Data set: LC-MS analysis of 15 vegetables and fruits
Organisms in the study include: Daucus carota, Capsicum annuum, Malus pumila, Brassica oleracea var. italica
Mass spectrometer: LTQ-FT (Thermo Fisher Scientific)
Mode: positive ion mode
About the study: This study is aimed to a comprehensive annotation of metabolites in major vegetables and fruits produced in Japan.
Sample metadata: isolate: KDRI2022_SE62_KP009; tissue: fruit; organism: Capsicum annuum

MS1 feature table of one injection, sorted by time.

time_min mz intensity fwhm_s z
48.74 884.449 2.9e4 36 -
48.79 885.682 1.0e5 20 -
48.79 1213.638 5.8e4 20 -
48.79 862.672 4.0e4 16 -
48.79 1106.602 3.7e4 18 -
48.79 920.660 2.7e4 25 -
48.79 1007.473 2.3e4 27 -
48.84 1014.423 1.6e5 14 1
48.84 872.428 1.1e5 28 -
48.84 862.872 5.7e4 18 -
48.84 886.083 4.8e4 18 -
48.84 839.333 4.5e4 16 -
48.90 449.290 5.1e4 18 -
48.90 863.074 4.3e4 21 -
48.90 903.455 4.1e4 14 -
48.90 791.408 2.0e4 32 -
48.94 595.348 1.4e5 18 1
48.94 467.302 7.8e4 15 -
48.94 777.427 5.6e4 21 -
48.94 287.237 4.9e4 15 -
48.94 962.230 3.1e4 24 -
48.94 991.526 1.3e4 21 -
49.00 643.331 1.3e5 25 -
49.00 1185.499 1.2e5 25 1
49.00 608.315 1.2e5 37 -
49.00 845.377 7.5e4 29 -
49.00 861.346 5.9e4 28 -
49.00 981.366 5.7e4 15 -
49.00 431.176 4.9e4 18 -
49.00 868.455 4.2e4 12 1
49.00 842.876 3.4e4 21 -
49.00 751.363 3.1e4 18 -
49.00 776.411 2.9e4 25 -
49.00 735.218 2.7e4 45 -
49.08 773.395 1.1e5 33 1
49.08 487.166 9.9e4 18 -
49.08 1067.536 7.8e4 42 -
49.08 1068.525 5.3e4 29 -
49.08 747.085 5.3e4 23 -
49.08 627.335 4.8e4 46 -
49.08 936.453 3.1e4 18 -
49.14 1230.591 9.3e4 22 -
49.14 537.144 8.4e4 24 -
49.14 1009.325 7.7e4 20 -
49.14 635.236 5.4e4 29 -
49.14 717.203 2.3e4 24 -
49.20 1027.337 1.6e5 22 1
49.20 808.348 1.3e5 15 -
49.20 565.120 1.3e5 15 -
49.20 647.363 1.3e5 15 -
49.20 629.352 9.4e4 22 1
49.20 847.268 7.1e4 36 -
49.20 881.275 6.8e4 36 -
49.20 577.321 6.7e4 15 -
49.20 863.268 5.6e4 35 -
49.20 775.287 5.2e4 23 2
49.20 519.135 2.9e4 19 -
49.20 702.212 2.8e4 30 -
49.20 375.092 2.7e4 16 -
49.20 434.129 2.0e4 19 -
49.26 899.287 7.7e4 22 -
49.26 675.302 4.8e4 14 -
49.26 767.298 4.6e4 26 -
49.26 366.213 3.1e4 43 -
49.26 685.211 2.6e4 38 -
49.26 725.400 1.4e4 45 -
49.33 570.242 7.8e4 17 -
49.33 1064.563 5.2e4 14 -
49.37 309.118 1.4e5 21 -
49.37 813.287 1.4e5 11 -
49.37 939.481 1.3e5 14 1
49.37 489.181 1.3e5 14 -
49.37 651.233 1.2e5 10 -
49.37 776.442 1.1e5 14 -
49.37 1180.613 1.1e5 14 -
49.37 775.411 1.0e5 42 -
49.37 578.229 9.8e4 14 -
49.37 937.464 8.2e4 29 -
49.37 435.309 6.8e4 14 -
49.37 823.329 4.9e4 14 -
49.37 583.275 4.3e4 14 -
49.37 618.315 4.2e4 11 -
49.37 561.345 4.1e4 20 -
49.37 609.326 4.1e4 36 -
49.37 399.288 2.3e4 13 -
49.41 317.211 1.2e5 17 -
49.41 579.353 1.1e5 14 -
49.41 955.470 7.2e4 23 -
49.41 515.285 6.3e4 10 -
49.41 451.305 5.2e4 24 -
49.41 962.244 5.1e4 37 -
49.41 649.215 4.8e4 13 -
49.41 335.222 4.8e4 17 -
49.41 299.200 4.7e4 13 -
49.41 433.295 3.9e4 14 -
49.41 903.455 3.1e4 14 -
49.41 756.389 2.8e4 20 -
49.41 611.598 1.8e4 29 -
49.41 910.395 1.8e4 24 -
49.45 1062.549 1.2e5 15 2
49.45 846.081 2.7e4 35 -
49.49 608.203 1.6e5 15 1
49.49 1315.580 1.2e5 13 -
49.49 395.118 1.2e5 13 -
49.49 575.181 1.2e5 15 -
49.49 866.287 1.2e5 18 -
49.49 686.273 6.6e4 11 -
49.49 885.298 6.6e4 15 -
49.49 499.217 4.8e4 15 -
49.49 1153.525 4.8e4 11 -
49.49 679.299 4.3e4 16 -
49.49 1187.526 3.6e4 22 -
49.49 957.507 3.3e4 15 -
49.49 829.261 3.3e4 16 -
49.49 839.168 2.5e4 22 -
49.49 515.189 2.4e4 13 -
49.54 263.127 3.9e4 16 -
49.54 674.902 1.4e4 18 -
49.58 535.290 1.2e5 14 -
49.62 974.730 8.7e4 18 -
49.62 1140.553 4.6e4 19 2
49.68 872.428 1.5e5 36 -
49.68 989.527 1.2e5 23 2
49.68 974.530 9.4e4 23 -
49.68 974.324 6.5e4 13 -
49.68 1117.528 6.3e4 11 -
49.68 493.243 6.0e4 16 -
49.72 963.310 2.1e4 16 -
49.76 507.134 1.6e5 16 1
49.76 687.199 1.6e5 13 -
49.76 819.348 9.6e4 17 -
49.76 283.205 8.0e4 35 -
49.76 651.182 7.9e4 18 -
49.76 489.124 7.7e4 13 -
49.76 936.355 7.2e4 10 2
49.76 657.287 7.0e4 13 -
49.76 474.176 6.3e4 20 -
49.76 643.331 5.9e4 18 -
49.76 525.146 5.0e4 15 -
49.80 463.210 1.3e5 18 -
49.80 549.270 1.3e5 15 -
49.80 931.377 1.2e5 23 -
49.80 676.303 1.0e5 29 -
49.80 659.167 9.3e4 10 -
49.80 531.260 8.7e4 15 -
49.80 947.354 8.6e4 18 -
49.80 319.226 8.5e4 17 -
49.80 249.060 6.8e4 17 -
49.80 928.874 6.2e4 13 -
49.80 497.112 6.1e4 10 -
49.80 430.175 4.8e4 15 -
49.80 1017.410 4.5e4 22 -
49.80 677.168 4.2e4 12 -
49.80 427.249 4.0e4 27 -
49.80 758.403 3.8e4 13 -
49.80 735.222 3.0e4 33 -
49.84 773.395 1.0e5 17 -
49.84 567.280 9.2e4 12 -
49.84 627.336 9.0e4 15 -
49.84 290.087 5.8e4 17 -
49.84 394.106 5.4e4 33 -
49.89 655.161 3.8e4 17 -
49.92 467.301 1.6e5 15 -
49.92 1026.485 1.5e5 15 -
49.92 287.237 1.4e5 15 -
49.92 449.289 1.1e5 15 -
49.92 451.306 1.1e5 17 -
49.92 269.226 1.0e5 15 -
49.92 293.123 9.1e4 15 -
49.92 433.295 8.7e4 12 1
49.92 671.963 7.5e4 96 -
49.92 415.284 6.4e4 12 -
49.92 455.176 6.3e4 17 -
49.92 305.248 4.4e4 10 -
49.92 843.398 4.1e4 10 -
49.92 776.423 4.1e4 17 -
49.92 330.133 2.9e4 12 -
49.96 1153.522 1.4e5 28 1
49.96 885.297 1.2e5 21 -
49.96 434.130 1.0e5 21 -
49.96 375.091 1.0e5 30 -
49.96 357.081 8.1e4 24 -
49.96 538.147 6.5e4 21 -
49.96 1028.352 5.0e4 21 1
49.96 694.760 5.0e4 12 -
49.96 849.277 5.0e4 25 -
49.96 846.070 4.3e4 15 -
49.96 504.145 4.1e4 19 -
50.01 468.208 1.6e5 29 -
50.01 585.157 1.4e5 10 -
50.01 829.261 1.1e5 23 -
50.01 649.196 9.0e4 21 -
50.01 686.217 5.3e4 17 -
50.05 932.492 6.3e4 18 -
50.05 670.711 4.7e4 77 -
50.05 686.773 4.5e4 26 -
50.05 687.365 3.8e4 19 -
50.09 1297.584 1.2e5 19 1
50.09 665.193 1.2e5 26 -
50.09 519.134 7.6e4 19 -
50.09 863.265 7.5e4 27 -
50.09 1135.522 6.9e4 17 -
50.09 811.251 6.7e4 19 -
50.09 847.059 4.6e4 59 -
50.09 894.400 4.0e4 22 -
50.09 845.067 3.2e4 21 -
50.09 754.276 2.6e4 16 -
50.09 771.367 2.3e4 15 -
50.12 503.139 1.5e5 28 -
50.12 848.275 1.5e5 31 -
50.12 867.289 1.2e5 23 -
50.12 667.206 1.0e5 25 -
50.12 609.325 8.7e4 49 1
50.12 684.204 7.4e4 21 -
50.12 591.316 6.9e4 25 -
50.12 647.175 6.0e4 9 -
50.12 485.130 5.3e4 21 -
50.12 803.214 4.5e4 28 -
50.12 447.265 2.8e4 12 -
50.17 677.019 1.5e5 92 -
50.17 673.220 1.2e5 118 -
50.17 962.242 7.4e4 21 -
50.17 615.789 5.6e4 20 -
50.17 1152.522 5.2e4 27 -
50.17 888.404 4.7e4 9 -
50.17 971.453 4.1e4 17 -
50.17 717.212 3.0e4 15 -
50.20 1023.463 1.4e5 20 1
50.20 614.738 1.3e5 66 -
50.20 612.646 1.1e5 59 -
50.20 861.415 9.8e4 13 -
50.20 748.642 8.0e4 119 -
50.20 735.218 7.4e4 20 -
50.20 964.823 6.6e4 82 -
50.20 821.232 5.2e4 13 -
50.20 745.545 3.4e4 35 -
50.20 864.276 2.7e4 13 -
50.24 1041.479 1.2e5 16 -
50.24 579.353 1.0e5 16 1
50.24 989.453 1.0e5 27 1
50.24 377.108 8.8e4 13 -
50.24 641.157 7.6e4 35 -
50.24 435.311 7.3e4 16 -
50.24 777.433 6.7e4 32 -
50.24 699.359 5.3e4 10 -
50.24 681.356 4.6e4 11 -
50.24 289.252 4.5e4 15 -
50.24 863.431 4.4e4 10 -
50.24 843.392 3.3e4 14 -
50.24 391.286 3.0e4 28 -
50.27 1151.508 9.3e4 25 -
50.27 827.406 9.0e4 18 -
50.27 843.094 7.7e4 42 -
50.27 621.231 7.6e4 9 -
50.27 413.131 5.1e4 13 -
50.27 231.050 4.2e4 25 -
50.27 273.097 2.4e4 34 -
50.31 1018.490 1.2e5 14 -
50.31 613.244 9.4e4 16 -
50.31 1051.547 4.2e4 11 -
50.31 435.150 2.3e4 11 -
50.34 838.390 5.9e4 13 -
50.34 423.213 4.7e4 10 -
50.39 617.229 1.6e5 12 -
50.39 775.411 1.1e5 48 -
50.39 852.364 1.0e5 10 -
50.39 797.293 9.7e4 10 -
50.39 805.319 9.6e4 15 -
50.39 757.401 7.5e4 37 -
50.39 974.533 2.9e4 15 -
50.43 378.248 7.6e4 18 -
50.43 647.361 5.0e4 11 -
50.43 355.173 4.8e4 19 -
50.43 929.433 3.5e4 11 -
50.43 371.146 3.3e4 34 -
50.48 1042.501 7.3e4 16 -
50.48 485.164 7.1e4 13 -
50.48 967.403 5.4e4 34 -
50.48 595.346 4.7e4 21 -
50.48 614.361 4.1e4 17 -
50.48 324.130 2.8e4 11 -
50.53 487.166 1.4e5 16 1
50.53 981.517 9.7e4 11 2
50.53 627.338 9.3e4 14 -
50.53 303.232 5.7e4 11 -
50.53 479.265 3.7e4 23 -
50.53 497.275 2.9e4 11 -
50.56 1203.523 1.4e5 11 -
50.56 1016.525 1.2e5 20 2
50.56 902.511 1.0e5 13 1
50.56 235.133 6.3e4 13 -
50.56 325.113 4.7e4 23 -
50.56 753.230 4.3e4 19 -
50.56 915.275 3.8e4 22 -
50.56 1018.013 3.8e4 17 -
50.56 900.294 3.3e4 19 -
50.61 459.219 6.8e4 10 -
50.61 897.275 3.8e4 15 -
50.61 758.403 3.1e4 38 -
50.65 464.248 1.5e5 14 -
50.65 383.170 1.3e5 19 1
50.65 365.159 4.6e4 12 -
50.65 489.181 2.8e4 14 -
50.65 290.087 2.2e4 27 -
50.65 837.371 1.7e4 18 -
50.65 717.206 1.7e4 23 -
50.70 635.239 1.4e5 12 1
50.70 723.348 7.8e4 12 1
50.70 293.123 7.2e4 14 -
50.70 963.349 6.3e4 28 1
50.70 651.228 5.7e4 25 -
50.70 1231.584 5.5e4 9 -
50.70 1334.610 5.4e4 16 -
50.70 309.118 4.7e4 12 -
50.70 725.416 4.5e4 9 -
50.70 707.400 4.2e4 14 -
50.70 781.286 4.0e4 9 -
50.70 450.234 3.4e4 14 -
50.70 753.372 2.5e4 41 -
50.70 435.310 2.4e4 18 -
50.73 614.283 6.1e4 25 -
50.73 624.321 6.1e4 12 -
50.73 613.687 3.3e4 28 -
50.73 771.380 3.3e4 22 -
50.73 931.374 2.6e4 18 -
50.73 563.359 2.5e4 9 -
50.73 561.194 2.2e4 9 -
50.73 939.486 2.1e4 18 -
50.77 621.291 8.6e4 12 1
50.77 607.297 4.4e4 9 -
50.77 1204.532 3.0e4 10 -
50.77 855.351 2.7e4 25 -
50.77 538.150 1.5e4 30 -
50.85 441.173 1.1e5 32 -
50.85 437.221 1.1e5 32 -
50.85 457.147 7.7e4 32 1
50.85 751.373 4.2e4 10 -
50.85 840.402 3.7e4 14 -
50.85 611.344 2.6e4 17 -
50.90 838.390 1.5e5 13 -
50.90 807.347 7.3e4 13 -
50.90 1312.529 4.5e4 13 -
50.90 434.195 3.4e4 16 -
50.90 740.872 2.2e4 20 -
50.90 1170.513 1.9e4 35 -
50.90 630.266 1.8e4 19 -
50.90 204.087 1.5e4 31 -
50.97 955.483 9.0e4 16 1
50.97 539.161 7.7e4 29 -
50.97 937.466 6.1e4 17 1
50.97 357.081 2.6e4 58 -
50.97 649.210 2.2e4 13 -
50.97 1062.483 2.2e4 36 -
50.97 497.274 2.1e4 13 -
50.97 1070.996 1.8e4 30 -
51.02 461.254 2.8e4 30 -
51.02 434.130 2.7e4 37 -
51.02 1070.468 2.6e4 30 -
51.02 685.211 2.5e4 25 -
51.06 811.432 1.1e5 15 -
51.06 623.271 8.2e4 15 -
51.06 659.306 6.7e4 12 -
51.06 610.330 2.6e4 32 -
51.06 519.134 1.7e4 22 -
51.06 309.119 1.2e4 23 -
51.11 335.221 1.6e5 15 1
51.11 1074.415 1.3e5 16 1
51.11 905.964 1.3e5 15 -
51.11 537.713 1.0e5 20 2
51.11 583.274 8.8e4 15 -
51.11 639.240 8.6e4 18 -
51.11 1017.020 7.0e4 23 -
51.11 565.265 5.7e4 15 -
51.11 951.388 4.1e4 12 -
51.11 1041.606 3.3e4 20 -
51.11 847.072 2.9e4 31 -
51.11 470.213 1.9e4 23 -
51.18 1334.593 1.5e5 26 -
51.18 1315.583 1.2e5 17 1
51.18 701.213 1.1e5 17 -
51.18 1069.974 3.2e4 23 -
51.18 839.166 2.2e4 25 -
51.18 254.102 1.7e4 30 -
51.23 608.203 1.0e5 23 1
51.23 703.354 9.5e4 17 -
51.23 686.273 6.2e4 17 2
51.23 755.381 5.8e4 36 -
51.23 875.218 3.8e4 13 -
51.23 1061.999 2.3e4 32 -
51.23 1188.518 1.5e4 26 -
51.28 956.413 3.8e4 15 -
51.28 969.395 3.8e4 27 -
51.28 873.367 3.5e4 17 -
51.28 1221.669 2.4e4 22 -
51.34 823.336 1.0e5 15 1
51.34 1311.531 9.6e4 15 -
51.34 657.274 7.0e4 13 -
51.34 1313.543 6.7e4 15 -
51.34 464.249 6.6e4 20 -
51.34 656.266 5.7e4 19 2
